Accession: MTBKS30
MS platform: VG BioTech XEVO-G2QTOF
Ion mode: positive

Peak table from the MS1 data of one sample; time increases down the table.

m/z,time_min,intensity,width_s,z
795.162,3.16,4.3e2,1,-
319.114,3.17,6.0e2,2,-
709.204,3.18,5.9e2,2,-
227.162,3.18,4.3e2,1,-
325.075,3.18,4.0e2,2,-
787.228,3.19,6.9e2,1,1
219.104,3.19,5.3e2,1,-
227.165,3.19,6.0e2,1,-
368.115,3.19,4.2e2,0,-
362.124,3.19,5.3e2,1,-
443.224,3.19,6.3e2,1,-
510.267,3.19,6.0e2,2,-
450.119,3.19,4.4e2,1,-
288.017,3.20,5.5e2,1,-
179.061,3.20,7.6e2,1,-
370.122,3.21,9.2e2,2,1
440.151,3.21,6.9e2,3,-
512.028,3.21,5.2e2,2,-
449.103,3.21,9.9e2,1,-
422.138,3.21,5.4e2,2,-
495.215,3.21,4.9e2,2,2
158.965,3.21,8.1e2,2,-
408.074,3.21,5.4e2,1,-
368.110,3.21,8.6e2,4,-
145.028,3.22,1.2e3,3,-
709.190,3.22,3.9e2,2,1
422.128,3.22,4.4e2,1,1
611.175,3.22,4.0e2,2,-
791.153,3.22,4.2e2,1,-
179.061,3.22,8.2e2,1,-
517.133,3.22,4.9e2,5,1
408.082,3.23,5.2e2,2,-
414.175,3.23,4.2e2,2,-
186.053,3.23,4.0e2,1,-
179.058,3.23,8.2e2,1,-
611.161,3.23,5.0e2,2,-
288.017,3.23,4.8e2,1,-
169.978,3.23,3.7e2,2,-
790.139,3.24,4.4e2,2,-
325.070,3.25,5.3e2,2,-
709.191,3.25,4.2e2,1,-
130.964,3.26,4.3e2,2,-
421.186,3.26,4.2e2,1,-
448.218,3.26,7.5e2,1,-
158.003,3.27,6.1e2,5,-
416.701,3.27,4.1e2,1,-
456.073,3.27,6.3e2,2,-
111.020,3.27,5.7e2,2,-
127.075,3.27,4.2e2,1,-
456.063,3.27,5.1e2,1,-
949.245,3.28,4.5e2,2,-
295.098,3.28,3.9e2,1,-
949.268,3.28,6.6e2,2,-
206.080,3.29,4.4e2,1,-
182.080,3.30,8.4e2,3,-
128.950,3.30,4.7e2,3,-
395.064,3.31,4.7e2,1,-
206.083,3.31,4.0e2,1,-
949.252,3.32,5.3e2,1,-
758.219,3.32,4.1e2,1,-
395.073,3.32,1.1e3,4,-
130.967,3.32,6.4e2,2,-
171.020,3.33,7.1e2,3,-
130.965,3.33,4.6e2,2,-
481.181,3.33,3.9e2,2,-
758.230,3.34,3.8e2,2,-
391.078,3.34,8.2e2,2,-
157.048,3.34,4.6e2,2,-
207.064,3.34,4.6e2,2,-
130.968,3.35,4.4e2,1,-
949.253,3.35,5.7e2,1,-
158.004,3.36,5.1e2,1,-
176.151,3.36,4.3e2,1,-
171.135,3.36,4.6e2,1,-
197.116,3.36,6.7e2,2,-
110.020,3.36,6.1e2,3,-
171.138,3.36,4.6e2,1,-
624.289,3.36,4.4e2,1,-
757.220,3.37,8.3e2,5,-
606.273,3.37,3.8e2,1,-
307.095,3.37,4.6e2,2,-
169.977,3.37,4.4e2,4,-
133.099,3.38,4.0e2,2,-
624.284,3.38,4.8e2,2,1
173.132,3.38,1.1e3,4,1
158.002,3.38,5.2e2,6,-
171.101,3.38,4.6e2,2,-
151.111,3.39,8.1e2,2,-
167.143,3.39,1.0e3,2,-
434.272,3.39,4.1e2,1,-
624.274,3.39,5.2e2,1,-
181.050,3.39,4.6e2,1,-
757.208,3.39,5.1e2,1,1
179.033,3.39,4.0e2,2,-
133.101,3.40,4.6e2,2,-
428.173,3.40,4.2e2,1,-
210.157,3.40,1.1e3,2,-
371.208,3.40,5.1e2,3,-
128.951,3.40,4.7e2,11,-
709.193,3.40,4.5e2,1,-
